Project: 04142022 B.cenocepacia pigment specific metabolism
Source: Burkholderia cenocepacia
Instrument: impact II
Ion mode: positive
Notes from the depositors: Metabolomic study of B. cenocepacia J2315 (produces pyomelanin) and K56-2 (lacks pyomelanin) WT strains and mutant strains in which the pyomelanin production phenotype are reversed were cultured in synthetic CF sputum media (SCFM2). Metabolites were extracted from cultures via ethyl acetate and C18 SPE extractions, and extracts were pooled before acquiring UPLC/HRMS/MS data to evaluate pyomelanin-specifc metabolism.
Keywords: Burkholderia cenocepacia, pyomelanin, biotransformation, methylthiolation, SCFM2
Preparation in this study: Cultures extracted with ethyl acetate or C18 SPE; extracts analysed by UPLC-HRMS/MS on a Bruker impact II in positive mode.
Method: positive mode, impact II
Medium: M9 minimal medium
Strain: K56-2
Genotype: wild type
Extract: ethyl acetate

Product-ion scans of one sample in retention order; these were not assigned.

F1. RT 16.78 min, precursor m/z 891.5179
178.1205   7, 179.1263   7, 212.2013   8, 234.1829   36, 235.1862   6, 250.1777   22, 265.1880   16, 335.1169   9, 336.1195   6, 379.1174   13, 380.1191   5, 651.3118   6, 889.5142   10, 891.5193   100

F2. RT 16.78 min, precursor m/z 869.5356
212.2005   28, 336.1856   19, 354.1959   8, 372.2081   12, 406.2640   21, 436.2597   14, 438.2555   12, 466.2610   24, 467.2612   8, 484.2714   19, 596.3323   100, 597.3354   42, 598.3357   10, 869.5361   10

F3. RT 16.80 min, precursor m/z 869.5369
212.2006   26, 336.1866   17, 354.1965   9, 372.2082   11, 406.2646   19, 436.2621   12, 438.2536   11, 466.2610   25, 468.2549   11, 484.2724   19, 596.3337   100, 597.3359   43, 866.5632   10, 867.5643   10

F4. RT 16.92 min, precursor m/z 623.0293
125.9923   14, 290.9286   15, 296.1941   18, 331.9539   22, 351.9585   22, 393.9711   31, 413.9759   29, 415.9740   24, 455.9883   26, 475.9933   35, 477.9883   39, 540.0052   74, 558.0189   30, 623.0294   100

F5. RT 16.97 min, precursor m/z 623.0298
125.9905   16, 289.9433   18, 331.9531   29, 351.9594   26, 393.9711   46, 413.9774   34, 415.9728   25, 455.9890   32, 475.9926   38, 477.9897   49, 540.0065   100, 558.0190   47, 623.0321   100

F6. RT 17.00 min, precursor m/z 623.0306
125.9915   18, 269.9357   17, 290.9276   18, 331.9549   31, 351.9615   16, 393.9717   51, 413.9764   26, 415.9735   26, 455.9865   35, 475.9963   19, 477.9891   49, 540.0051   85, 558.0177   35, 623.0325   100

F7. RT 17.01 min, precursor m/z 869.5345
212.2008   27, 336.1865   22, 354.1971   11, 372.2078   12, 406.2647   26, 436.2616   13, 438.2545   11, 466.2598   25, 467.2620   9, 468.2543   10, 484.2712   23, 596.3329   100, 597.3359   38, 869.5389   9

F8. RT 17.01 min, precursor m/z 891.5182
127.1108   6, 178.1200   5, 179.1276   6, 212.2007   10, 234.1821   35, 235.1868   5, 250.1780   20, 265.1886   14, 335.1158   12, 336.1184   5, 379.1171   18, 651.3153   7, 889.5302   5, 891.5190   100

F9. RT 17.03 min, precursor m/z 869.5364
212.2004   25, 336.1854   18, 372.2076   12, 406.2646   22, 436.2627   12, 438.2552   12, 466.2607   21, 467.2622   9, 468.2545   10, 484.2718   23, 596.3335   100, 597.3351   36, 598.3362   11, 869.5382   9

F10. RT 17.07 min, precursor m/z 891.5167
127.1114   5, 178.1203   5, 179.1270   6, 212.2003   9, 234.1821   38, 235.1863   6, 250.1774   20, 265.1883   15, 335.1152   9, 379.1167   15, 380.1208   5, 651.3131   7, 889.5262   5, 891.5197   100

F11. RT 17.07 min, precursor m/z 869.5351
212.2004   25, 336.1857   20, 372.2077   9, 406.2640   24, 436.2622   13, 438.2556   10, 466.2598   26, 467.2636   9, 468.2531   9, 484.2729   22, 596.3333   100, 597.3348   40, 598.3356   9, 869.5373   10

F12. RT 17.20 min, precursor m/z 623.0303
125.9910   14, 269.9372   17, 289.9428   21, 331.9533   35, 351.9604   23, 393.9707   47, 413.9772   32, 415.9739   23, 455.9879   32, 475.9943   32, 477.9900   54, 540.0074   100, 558.0170   38, 623.0314   95

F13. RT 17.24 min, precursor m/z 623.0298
269.9373   13, 289.9439   14, 331.9537   24, 351.9605   19, 393.9709   44, 413.9765   21, 415.9731   23, 455.9880   29, 457.9821   12, 475.9944   34, 477.9888   42, 540.0074   93, 558.0178   30, 623.0314   100

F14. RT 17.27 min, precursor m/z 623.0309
125.9907   13, 289.9427   14, 290.9271   11, 331.9550   23, 351.9599   17, 393.9709   41, 413.9783   27, 415.9724   22, 455.9872   25, 475.9938   29, 477.9888   39, 540.0070   81, 558.0166   29, 623.0313   100

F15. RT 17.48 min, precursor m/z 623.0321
125.9906   13, 269.9384   12, 331.9533   24, 393.9697   29, 413.9778   31, 415.9699   20, 455.9884   29, 475.9950   24, 477.9913   40, 540.0057   77, 558.0157   31, 623.0323   100

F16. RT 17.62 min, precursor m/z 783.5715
301.1408   9, 393.2968   100, 394.3014   21, 395.3042   3, 413.2657   50, 414.2696   14

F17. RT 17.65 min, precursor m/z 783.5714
301.1412   5, 393.2972   100, 394.3015   21, 395.3024   4, 413.2660   46, 414.2694   10

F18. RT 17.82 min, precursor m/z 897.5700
212.2005   21, 240.2344   12, 364.2161   21, 406.2638   13, 434.2950   16, 466.2612   14, 484.2731   11, 494.2909   18, 512.3029   15, 596.3325   41, 597.3350   21, 624.3651   100, 625.3669   39, 897.5691   19

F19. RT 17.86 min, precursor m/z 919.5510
178.1215   5, 212.1991   7, 234.1832   26, 250.1783   15, 262.2131   11, 265.1895   14, 278.2094   7, 293.2194   6, 335.1160   7, 379.1170   14, 679.3402   8, 919.5500   100

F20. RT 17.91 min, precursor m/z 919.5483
212.2014   7, 234.1832   23, 250.1779   12, 252.1934   4, 262.2141   11, 265.1892   11, 278.2095   7, 293.2182   5, 335.1169   6, 379.1176   13, 407.1490   4, 679.3453   4, 917.5532   5, 919.5519   100

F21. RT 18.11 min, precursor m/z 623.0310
393.9714   40, 413.9773   25, 415.9721   23, 455.9885   21, 475.9935   24, 477.9892   41, 540.0045   81, 558.0179   29, 623.0321   100

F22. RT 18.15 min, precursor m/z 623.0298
331.9534   26, 393.9716   39, 455.9878   26, 475.9956   27, 477.9900   50, 540.0053   91, 558.0165   28, 623.0315   100

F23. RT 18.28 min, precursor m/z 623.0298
269.9352   17, 289.9435   23, 331.9548   23, 351.9589   16, 393.9704   40, 413.9779   21, 455.9881   30, 475.9952   35, 477.9902   48, 540.0076   89, 558.0157   27, 623.0307   100

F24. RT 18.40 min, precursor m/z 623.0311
289.9438   17, 331.9532   27, 351.9609   17, 393.9716   32, 413.9762   27, 415.9750   20, 455.9875   26, 475.9919   37, 477.9893   49, 540.0071   76, 558.0167   25, 623.0298   100

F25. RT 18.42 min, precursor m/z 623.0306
269.9391   16, 331.9523   24, 393.9731   38, 413.9760   24, 415.9746   18, 455.9876   28, 475.9920   27, 477.9887   50, 540.0063   78, 558.0161   32, 623.0323   100

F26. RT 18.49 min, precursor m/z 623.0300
105.0698   99, 331.9532   31, 351.9619   29, 393.9700   42, 413.9772   27, 455.9902   33, 475.9964   31, 477.9899   56, 540.0071   95, 558.0203   35, 623.0327   100

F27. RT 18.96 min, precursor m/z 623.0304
105.0698   100, 289.9428   12, 331.9534   15, 393.9714   25, 413.9783   16, 415.9733   12, 455.9880   18, 475.9958   17, 477.9921   28, 540.0062   45, 558.0150   19, 623.0301   76

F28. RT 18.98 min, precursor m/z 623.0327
105.0697   72, 289.9420   15, 331.9528   24, 351.9597   15, 393.9716   39, 413.9770   17, 415.9718   17, 455.9874   23, 475.9937   21, 477.9899   32, 540.0055   59, 558.0214   17, 623.0317   100

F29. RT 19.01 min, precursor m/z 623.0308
105.0697   50, 289.9453   14, 291.9393   12, 331.9544   23, 393.9707   34, 413.9767   26, 415.9728   18, 455.9860   24, 475.9920   28, 477.9924   34, 540.0067   79, 558.0146   27, 623.0312   100

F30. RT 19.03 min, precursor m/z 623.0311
105.0701   53, 289.9434   26, 331.9533   35, 351.9618   29, 393.9719   44, 413.9797   27, 415.9734   22, 455.9874   29, 475.9938   40, 477.9905   58, 540.0071   90, 558.0176   32, 623.0322   100

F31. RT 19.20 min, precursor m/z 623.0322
331.9523   19, 351.9612   16, 393.9708   43, 415.9715   23, 455.9900   22, 475.9957   31, 477.9919   41, 540.0070   82, 558.0174   31, 623.0316   100

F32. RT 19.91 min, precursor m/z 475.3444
136.9543   17, 150.9697   25, 152.9488   8, 166.9648   12, 193.0170   100, 194.0165   17, 209.0126   18, 211.0284   12, 249.0793   34, 265.0752   12, 267.0903   14, 283.0851   7, 305.1422   7, 475.3445   51

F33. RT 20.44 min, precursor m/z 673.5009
137.0683   3, 673.5011   100

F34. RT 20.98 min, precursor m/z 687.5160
137.0683   6, 413.2762   7, 414.2796   5, 685.4333   8, 685.5085   8, 687.5153   100

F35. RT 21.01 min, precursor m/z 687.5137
137.0679   5, 413.2750   9, 685.4355   10, 685.5100   9, 687.5163   100

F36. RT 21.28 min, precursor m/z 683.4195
115.0862   8, 413.2740   5, 683.4187   100

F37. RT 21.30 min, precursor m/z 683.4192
115.0866   5, 683.4188   100

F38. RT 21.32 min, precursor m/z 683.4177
115.0865   6, 681.5757   4, 683.4188   100

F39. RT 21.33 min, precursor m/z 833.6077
115.0868   4, 667.5596   3, 689.5455   3, 833.6086   100

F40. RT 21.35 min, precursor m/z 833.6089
115.0863   5, 667.5623   4, 833.6085   100

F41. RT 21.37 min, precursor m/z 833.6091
115.0865   4, 137.0682   2, 667.5615   4, 833.6087   100

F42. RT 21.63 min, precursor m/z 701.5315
115.0855   4, 137.0681   10, 701.5300   100

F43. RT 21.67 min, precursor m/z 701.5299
115.0861   2, 137.0683   9, 391.2917   3, 701.5314   100

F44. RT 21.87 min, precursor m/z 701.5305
115.0862   3, 137.0684   15, 391.2932   4, 701.5303   100

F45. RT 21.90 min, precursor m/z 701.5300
115.0859   3, 137.0682   18, 391.2921   5, 701.5306   100

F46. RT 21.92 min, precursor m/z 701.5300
137.0684   19, 391.2931   5, 701.5309   100

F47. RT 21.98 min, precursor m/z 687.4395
685.4338   100, 687.4398   16

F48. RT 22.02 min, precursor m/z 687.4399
685.4338   100, 687.4410   14

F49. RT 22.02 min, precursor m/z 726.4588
685.4339   100, 686.4380   44, 687.4414   9

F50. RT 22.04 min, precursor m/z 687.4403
685.4337   100, 687.4408   15

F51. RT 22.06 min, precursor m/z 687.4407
685.4343   100, 687.4410   15

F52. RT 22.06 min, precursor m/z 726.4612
685.4335   100, 686.4372   44, 687.4400   9

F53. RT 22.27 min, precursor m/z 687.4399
685.4337   100, 687.4405   15

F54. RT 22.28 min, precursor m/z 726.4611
413.2766   4, 685.4334   100, 686.4374   45, 687.4406   10

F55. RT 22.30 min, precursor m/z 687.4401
685.4339   100, 687.4404   14

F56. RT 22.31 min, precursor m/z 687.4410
685.4337   100, 687.4404   15

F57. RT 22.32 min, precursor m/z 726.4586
413.2757   3, 685.4345   100, 686.4376   51, 687.4417   12

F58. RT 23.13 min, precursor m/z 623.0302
115.0863   31, 269.9358   16, 289.9430   16, 331.9546   26, 351.9595   13, 393.9701   35, 413.9777   21, 415.9714   22, 455.9888   28, 475.9930   35, 477.9888   47, 540.0075   79, 558.0168   29, 623.0320   100

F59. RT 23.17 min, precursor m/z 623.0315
269.9363   19, 289.9435   27, 291.9386   17, 331.9540   29, 351.9601   24, 393.9703   43, 413.9775   30, 415.9734   25, 455.9879   33, 475.9933   40, 477.9896   57, 540.0065   100, 558.0164   36, 623.0322   96

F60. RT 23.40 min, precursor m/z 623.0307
125.9916   17, 289.9417   15, 290.9280   14, 331.9535   30, 351.9598   21, 393.9711   47, 413.9755   34, 415.9730   27, 455.9887   37, 475.9939   38, 477.9889   53, 540.0069   96, 558.0167   28, 623.0306   100
